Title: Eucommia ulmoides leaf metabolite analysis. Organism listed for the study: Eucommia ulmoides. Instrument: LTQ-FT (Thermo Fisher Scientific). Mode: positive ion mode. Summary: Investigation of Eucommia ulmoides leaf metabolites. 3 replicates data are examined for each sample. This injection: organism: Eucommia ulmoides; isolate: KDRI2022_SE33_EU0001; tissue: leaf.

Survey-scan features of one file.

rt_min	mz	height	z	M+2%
43.28	332.668	1.9e4	-	-
43.28	681.326	1.7e4	1	-
43.28	763.387	1.7e4	1	-
43.28	607.324	1.6e4	1	-
43.28	758.431	1.5e4	1	-
43.34	763.425	6.7e4	1	-
43.34	705.422	3.2e4	1	-
43.34	311.995	1.6e4	-	-
43.34	723.432	1.6e4	1	-
43.34	751.428	1.3e4	-	-
43.34	763.411	1.3e4	1	-
43.38	791.421	4.6e4	1	13
43.38	786.465	4.3e4	1	13
43.38	1034.591	2.9e4	-	-
43.38	543.369	2.5e4	-	-
43.38	1040.550	1.6e4	1	-
43.41	1050.586	3.6e4	1	22
43.41	1055.542	2.7e4	1	-
43.48	904.528	2.1e4	1	-
43.48	909.484	1.7e4	-	-
43.48	851.480	1.5e4	-	-
43.48	938.534	1.3e4	1	-
43.52	475.306	1.4e4	-	-
43.55	637.359	5.6e4	1	-
43.55	774.450	5.4e4	1	-
43.55	779.405	4.0e4	1	-
43.55	774.425	3.7e4	-	-
43.55	779.380	2.8e4	1	-
43.55	739.427	2.5e4	1	-
43.55	703.406	1.7e4	1	-
43.59	802.460	5.1e4	1	-
43.59	677.341	3.1e4	-	-
43.59	888.534	2.6e4	1	-
43.59	920.523	2.6e4	1	-
43.59	749.410	2.5e4	-	-
43.59	677.321	2.3e4	1	-
43.59	925.478	2.1e4	1	-
43.59	377.042	2.1e4	-	-
43.59	672.366	1.4e4	1	-
43.63	807.400	1.9e4	1	-
